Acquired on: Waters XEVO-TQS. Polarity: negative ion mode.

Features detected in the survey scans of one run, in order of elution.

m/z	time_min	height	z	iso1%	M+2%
179.254	5.03	5.0e6	-	-	-
179.318	5.03	3.4e6	-	-	-
450.686	5.03	2.0e6	-	-	-
338.597	5.03	1.6e6	-	-	-
116.640	5.07	1.2e7	-	-	-
123.363	5.07	4.4e6	-	-	-
450.237	5.07	3.7e6	-	-	-
449.917	5.07	3.3e6	-	-	-
283.670	5.07	3.2e6	-	-	-
299.162	5.07	2.4e6	-	-	-
117.025	5.11	1.3e7	-	-	-
282.838	5.11	8.7e6	-	-	-
123.875	5.11	7.2e6	-	-	-
116.448	5.11	7.2e6	-	-	-
125.988	5.11	7.0e6	-	-	-
123.619	5.11	6.0e6	-	-	-
207.680	5.11	4.5e6	-	-	-
449.981	5.11	4.2e6	-	-	-
178.614	5.11	4.2e6	-	-	-
150.957	5.11	2.9e6	-	-	-
478.083	5.11	2.4e6	-	-	-
477.955	5.11	2.1e6	-	-	-
117.217	5.16	8.7e6	-	-	-
123.939	5.16	8.6e6	-	-	-
116.512	5.16	8.5e6	-	-	-
255.630	5.16	4.0e6	-	-	-
151.021	5.16	3.6e6	-	-	-
126.244	5.16	3.4e6	-	-	-
450.109	5.16	3.3e6	-	-	-
449.725	5.16	2.7e6	-	-	-
256.206	5.16	2.4e6	-	-	-
200.894	5.16	1.9e6	-	-	-
205.375	5.20	1.3e7	-	-	-
282.902	5.20	8.7e6	-	-	-
124.195	5.20	5.0e6	-	-	-
450.622	5.20	3.1e6	-	-	-
146.987	5.20	2.8e6	-	-	-
298.586	5.20	2.7e6	-	-	-
146.731	5.20	2.7e6	-	-	-
150.701	5.20	2.5e6	-	-	-
284.118	5.20	2.5e6	-	-	-
178.486	5.20	2.4e6	-	-	-
284.182	5.20	2.3e6	-	-	-
203.198	5.20	2.3e6	-	-	-
204.991	5.20	2.1e6	-	-	-
146.795	5.20	2.0e6	-	-	-
256.078	5.20	2.0e6	-	-	-
127.717	5.20	1.6e6	-	-	-
124.003	5.25	9.5e6	-	-	-
296.858	5.25	4.5e6	-	-	-
255.566	5.25	4.2e6	-	-	-
283.798	5.25	2.9e6	-	-	-
204.351	5.25	2.1e6	-	-	-
450.558	5.25	2.0e6	-	-	-
283.926	5.25	2.0e6	-	-	-
116.704	5.29	1.2e7	-	-	-
283.030	5.29	1.1e7	-	-	-
217.283	5.29	1.0e7	-	-	-
283.222	5.29	9.0e6	-	-	-
254.926	5.29	9.0e6	-	-	-
216.450	5.29	8.8e6	-	-	-
208.064	5.29	6.6e6	-	-	-
178.934	5.29	6.2e6	-	-	-
282.646	5.29	5.0e6	-	-	-
299.098	5.29	2.6e6	-	-	-
301.275	5.29	2.6e6	-	-	-
204.799	5.29	2.4e6	-	-	-
117.345	5.29	2.3e6	-	-	-
201.086	5.29	1.8e6	-	-	-
216.899	5.33	1.4e7	-	-	-
216.707	5.33	1.3e7	-	-	-
216.642	5.33	1.2e7	-	-	-
217.219	5.33	9.6e6	-	-	-
283.414	5.33	7.9e6	-	-	-
208.128	5.33	4.0e6	-	-	-
310.429	5.33	3.2e6	-	-	-
314.975	5.33	1.9e6	-	-	-
223.685	5.33	1.7e6	-	-	-
217.027	5.38	1.3e7	-	-	-
117.089	5.38	1.2e7	-	-	-
255.246	5.38	8.9e6	-	-	-
125.732	5.38	6.5e6	-	-	-
125.668	5.38	6.0e6	-	-	-
114.336	5.38	6.0e6	-	-	-
123.555	5.38	5.7e6	-	-	-
125.476	5.38	4.2e6	-	-	-
450.173	5.38	3.3e6	-	-	-
256.334	5.38	2.3e6	-	-	-
204.735	5.38	2.1e6	-	-	-
451.198	5.38	1.5e6	-	-	-
301.211	5.38	1.4e6	-	-	-
116.961	5.42	1.4e7	-	-	-
123.747	5.42	9.4e6	-	-	-
255.118	5.42	8.9e6	-	-	-
283.350	5.42	8.7e6	-	-	-
123.683	5.42	8.2e6	-	-	-
124.067	5.42	7.5e6	-	-	-
125.604	5.42	6.2e6	-	-	-
126.116	5.42	6.1e6	-	-	-
303.451	5.42	5.7e6	-	-	-
294.425	5.42	5.4e6	-	-	-
125.540	5.42	5.3e6	-	-	-
123.427	5.42	5.1e6	-	-	-
164.914	5.42	4.9e6	-	-	-
126.180	5.42	4.6e6	-	-	-
164.529	5.42	3.4e6	-	-	-
164.978	5.42	3.4e6	-	-	-
165.298	5.42	3.2e6	-	-	-
450.302	5.42	3.2e6	-	-	-
165.170	5.42	2.8e6	-	-	-
150.573	5.42	2.6e6	-	-	-
255.950	5.42	2.4e6	-	-	-
304.092	5.42	2.4e6	-	-	-
478.211	5.42	2.4e6	-	-	-
151.213	5.42	2.2e6	-	-	-
255.886	5.42	2.2e6	-	-	-
282.774	5.46	8.3e6	-	-	-
255.438	5.46	6.8e6	-	-	-
179.190	5.46	5.5e6	-	-	-
314.782	5.46	4.2e6	-	-	-
164.593	5.46	3.9e6	-	-	-
164.658	5.46	3.5e6	-	-	-
200.765	5.46	2.4e6	-	-	-
200.829	5.46	2.1e6	-	-	-
128.037	5.46	2.0e6	-	-	-
201.022	5.46	1.9e6	-	-	-
256.526	5.46	1.5e6	-	-	-
283.158	5.51	1.0e7	-	-	-
283.286	5.51	9.8e6	-	-	-
282.966	5.51	9.8e6	-	-	-
255.054	5.51	9.3e6	-	-	-
254.798	5.51	9.0e6	-	-	-
254.862	5.51	7.5e6	-	-	-
283.542	5.51	5.6e6	-	-	-
216.386	5.51	4.7e6	-	-	-
292.569	5.51	4.6e6	-	-	-
450.366	5.51	4.2e6	-	-	-
256.142	5.51	2.5e6	-	-	-
283.094	5.55	9.0e6	-	-	-
254.670	5.55	4.8e6	-	-	-
284.310	5.55	2.8e6	-	-	-
314.142	5.55	2.5e6	-	-	-
284.246	5.55	2.4e6	-	-	-
451.006	5.55	2.1e6	-	-	-
123.811	5.60	7.1e6	-	-	-
210.753	5.60	6.3e6	-	-	-
255.502	5.60	5.8e6	-	-	-
294.937	5.60	5.7e6	-	-	-
211.265	5.60	4.9e6	-	-	-
296.410	5.60	4.1e6	-	-	-
164.850	5.60	3.8e6	-	-	-
303.195	5.60	3.4e6	-	-	-
179.382	5.60	3.3e6	-	-	-
211.329	5.60	2.1e6	-	-	-
296.282	5.60	1.9e6	-	-	-
478.659	5.60	1.4e6	-	-	-
210.881	5.64	6.6e6	-	-	-
211.201	5.64	6.5e6	-	-	-
211.009	5.64	5.4e6	-	-	-
211.137	5.64	5.4e6	-	-	-
207.744	5.64	5.3e6	-	-	-
207.424	5.64	4.1e6	-	-	-
165.106	5.64	3.8e6	-	-	-
450.045	5.64	3.3e6	-	-	-
146.923	5.64	2.8e6	-	-	-
478.467	5.64	2.3e6	-	-	-
147.115	5.64	2.0e6	-	-	-
200.637	5.64	1.5e6	-	-	-
208.000	5.68	5.2e6	-	-	-
314.847	5.68	4.5e6	-	-	-
62.027	5.68	4.2e6	-	-	-
301.595	5.68	3.9e6	-	-	-
314.654	5.68	3.6e6	-	-	-
151.277	5.68	3.2e6	-	-	-
313.054	5.68	2.2e6	-	-	-
325.537	5.68	2.2e6	-	-	-
282.582	5.68	2.2e6	-	-	-
306.012	5.68	2.0e6	-	-	-
403.572	5.68	1.8e6	-	-	-
403.316	5.68	1.3e6	-	-	-
117.153	5.73	1.1e7	-	-	-
283.478	5.73	7.6e6	-	-	-
125.796	5.73	7.5e6	-	-	-
217.347	5.73	5.1e6	-	-	-
217.411	5.73	3.4e6	-	-	-
164.786	5.73	3.2e6	-	-	-
283.734	5.73	2.8e6	-	-	-
216.578	5.77	1.1e7	-	-	-
204.287	5.77	4.3e6	-	-	-
295.001	5.77	4.3e6	-	-	-
450.430	5.77	3.7e6	-	-	-
151.149	5.77	3.3e6	-	-	-
127.909	5.77	2.5e6	-	-	-
123.299	5.77	2.4e6	-	-	-
478.019	5.77	2.1e6	-	-	-
449.725	5.77	1.9e6	-	-	-
204.863	5.77	1.8e6	-	-	-
216.514	5.82	9.8e6	-	-	-
212.481	5.82	7.9e6	-	-	-
294.873	5.82	5.0e6	-	-	-
294.233	5.82	4.0e6	-	-	-
283.990	5.82	3.2e6	-	-	-
255.182	5.86	1.1e7	-	-	-
254.990	5.86	8.7e6	-	-	-
255.374	5.86	7.4e6	-	-	-
61.579	5.86	3.2e6	-	-	-
303.131	5.86	2.8e6	-	-	-
401.139	5.86	1.4e6	-	-	-
206.335	5.90	2.1e6	-	-	-
179.382	5.90	1.9e6	-	-	-
95.000	5.90	1.6e6	-	-	-
255.310	5.95	8.3e6	-	-	-
282.710	5.95	6.7e6	-	-	-
296.730	5.95	3.9e6	-	-	-
61.515	5.95	3.1e6	-	-	-
450.558	5.95	2.8e6	-	-	-
478.339	5.95	2.5e6	-	-	-
284.054	5.95	2.1e6	-	-	-
207.808	5.99	5.4e6	-	-	-
303.259	5.99	4.8e6	-	-	-
292.953	5.99	4.0e6	-	-	-
283.606	5.99	3.8e6	-	-	-
62.155	5.99	3.4e6	-	-	-
125.412	5.99	3.3e6	-	-	-
450.494	5.99	3.3e6	-	-	-
297.050	5.99	3.1e6	-	-	-
449.853	5.99	2.8e6	-	-	-
294.169	5.99	2.8e6	-	-	-
116.897	6.04	1.4e7	-	-	-
304.028	6.04	3.0e6	-	-	-
299.098	6.04	2.5e6	-	-	-
174.837	6.04	2.5e6	-	-	-
305.948	6.04	2.4e6	-	-	-
94.936	6.04	1.7e6	-	-	-
203.390	6.08	1.3e7	-	-	-
294.617	6.08	5.5e6	-	-	-
292.761	6.08	5.0e6	-	-	-
293.017	6.08	4.7e6	-	-	-
292.889	6.08	4.1e6	-	-	-
208.192	6.08	2.6e6	-	-	-
223.301	6.08	1.9e6	-	-	-
403.316	6.08	1.7e6	-	-	-
205.311	6.12	9.5e6	-	-	-
207.616	6.12	5.8e6	-	-	-
294.745	6.12	5.6e6	-	-	-
294.297	6.12	4.9e6	-	-	-
292.312	6.12	4.5e6	-	-	-
296.666	6.12	4.5e6	-	-	-
61.771	6.12	4.0e6	-	-	-
61.835	6.12	3.8e6	-	-	-
314.526	6.12	3.4e6	-	-	-
296.474	6.12	3.4e6	-	-	-
314.398	6.12	3.1e6	-	-	-
296.346	6.12	2.9e6	-	-	-
293.145	6.12	2.6e6	-	-	-
450.622	6.12	2.6e6	-	-	-
124.259	6.12	2.5e6	-	-	-
478.275	6.12	2.3e6	-	-	-
146.795	6.12	2.2e6	-	-	-
256.078	6.12	2.1e6	-	-	-
310.173	6.12	1.9e6	-	-	-
284.502	6.12	1.9e6	-	-	-
314.142	6.12	1.7e6	-	-	-
255.822	6.12	1.7e6	-	-	-
401.331	6.12	1.6e6	-	-	-
315.039	6.12	1.4e6	-	-	-
204.223	6.17	8.3e6	-	-	-
207.488	6.17	3.7e6	-	-	-
207.296	6.17	3.4e6	-	-	-
314.847	6.17	3.3e6	-	-	-
127.845	6.17	2.4e6	-	-	-
403.636	6.17	1.9e6	-	-	-
213.249	6.17	1.6e6	-	-	-
203.262	6.21	5.9e6	-	-	-
294.489	6.21	5.6e6	-	-	-
294.553	6.21	5.5e6	-	-	-
61.899	6.21	5.1e6	-	-	-
295.065	6.21	5.0e6	-	-	-
294.361	6.21	4.3e6	-	-	-
296.794	6.21	4.2e6	-	-	-
61.963	6.21	3.6e6	-	-	-
212.225	6.21	3.6e6	-	-	-
292.377	6.21	3.5e6	-	-	-
292.441	6.21	3.4e6	-	-	-
449.789	6.21	2.9e6	-	-	-
200.894	6.21	2.4e6	-	-	-
477.827	6.21	1.7e6	-	-	-
221.316	6.21	1.6e6	-	-	-
205.439	6.26	1.3e7	-	-	-
204.159	6.26	1.2e7	-	-	-
203.326	6.26	1.2e7	-	-	-
116.576	6.26	1.0e7	-	-	-
207.552	6.26	5.0e6	-	-	-
292.825	6.26	4.6e6	-	-	-
292.505	6.26	4.6e6	-	-	-
292.249	6.26	3.8e6	-	-	-
314.462	6.26	3.6e6	-	-	-
296.282	6.26	3.3e6	-	-	-
203.198	6.26	3.3e6	-	-	-
314.206	6.26	3.2e6	-	-	-
301.339	6.26	3.1e6	-	-	-
205.183	6.26	2.8e6	-	-	-
204.991	6.26	2.1e6	-	-	-
206.527	6.26	1.8e6	-	-	-
207.039	6.26	1.8e6	-	-	-
206.143	6.30	1.3e7	-	-	-
116.769	6.30	1.3e7	-	-	-
206.207	6.30	7.7e6	-	-	-
207.936	6.30	5.6e6	-	-	-
294.809	6.30	5.5e6	-	-	-
207.872	6.30	5.2e6	-	-	-
303.323	6.30	4.9e6	-	-	-
207.360	6.30	3.9e6	-	-	-
61.707	6.30	3.6e6	-	-	-
204.351	6.30	3.6e6	-	-	-
62.219	6.30	3.5e6	-	-	-
305.628	6.30	3.0e6	-	-	-
150.637	6.30	2.7e6	-	-	-
256.270	6.30	2.4e6	-	-	-
295.129	6.30	2.3e6	-	-	-
392.177	6.30	2.1e6	-	-	-
392.817	6.30	2.0e6	-	-	-
61.451	6.30	1.8e6	-	-	-
205.247	6.34	5.5e6	-	-	-
206.271	6.34	4.0e6	-	-	-
61.643	6.34	2.7e6	-	-	-
146.731	6.34	2.0e6	-	-	-
210.945	6.34	1.7e6	-	-	-
296.538	6.39	4.2e6	-	-	-
293.081	6.39	3.6e6	-	-	-
478.147	6.39	2.7e6	-	-	-
478.531	6.39	1.9e6	-	-	-
283.798	6.39	1.6e6	-	-	-
294.681	6.43	5.0e6	-	-	-
292.697	6.43	4.6e6	-	-	-
117.281	6.43	4.2e6	-	-	-
296.602	6.43	3.6e6	-	-	-
292.184	6.43	1.7e6	-	-	-
62.091	6.47	4.3e6	-	-	-
214.594	6.52	1.3e7	-	-	-
214.530	6.52	1.2e7	-	-	-
214.466	6.52	1.1e7	-	-	-
312.478	6.52	7.8e6	-	-	-
221.892	6.52	7.4e6	-	-	-
221.956	6.52	7.1e6	-	-	-
214.274	6.52	6.7e6	-	-	-
223.301	6.52	6.3e6	-	-	-
221.764	6.52	6.2e6	-	-	-
312.286	6.52	5.7e6	-	-	-
222.020	6.52	5.3e6	-	-	-
215.234	6.52	4.2e6	-	-	-
296.922	6.52	4.1e6	-	-	-
311.005	6.56	1.0e7	-	-	-
310.621	6.56	7.6e6	-	-	-
212.353	6.56	6.8e6	-	-	-
223.429	6.56	6.0e6	-	-	-
303.708	6.56	5.9e6	-	-	-
303.516	6.56	4.7e6	-	-	-
303.964	6.56	4.5e6	-	-	-
311.454	6.56	4.5e6	-	-	-
225.605	6.56	4.4e6	-	-	-
296.986	6.56	3.7e6	-	-	-
301.915	6.56	3.7e6	-	-	-
297.178	6.56	3.5e6	-	-	-
301.531	6.56	3.2e6	-	-	-
301.275	6.56	3.0e6	-	-	-
127.909	6.56	2.9e6	-	-	-
304.156	6.56	2.7e6	-	-	-
197.180	6.56	2.4e6	-	-	-
136.680	6.56	2.2e6	-	-	-
253.454	6.61	9.8e6	-	-	-
325.281	6.61	8.3e6	-	-	-
311.262	6.61	8.3e6	-	-	-
324.769	6.61	8.0e6	-	-	-
324.897	6.61	8.0e6	-	-	-
253.838	6.61	8.0e6	-	-	-
268.946	6.61	7.6e6	-	-	-
125.924	6.61	7.6e6	-	-	-
124.131	6.61	6.9e6	-	-	-
230.727	6.61	6.7e6	-	-	-
253.774	6.61	6.7e6	-	-	-
253.646	6.61	6.6e6	-	-	-
253.902	6.61	6.5e6	-	-	-
116.000	6.61	6.3e6	-	-	-
115.936	6.61	6.2e6	-	-	-
230.919	6.61	6.2e6	-	-	-
254.030	6.61	6.0e6	-	-	-
254.158	6.61	5.8e6	-	-	-
338.853	6.61	5.7e6	-	-	-
253.966	6.61	5.5e6	-	-	-
115.616	6.61	5.4e6	-	-	-
339.301	6.61	5.4e6	-	-	-
339.365	6.61	5.3e6	-	-	-
339.429	6.61	5.2e6	-	-	-
338.981	6.61	5.2e6	-	-	-
339.237	6.61	5.1e6	-	-	-
115.744	6.61	4.9e6	-	-	-
130.854	6.61	4.5e6	-	-	-
324.513	6.61	4.3e6	-	-	-
132.838	6.61	4.2e6	-	-	-
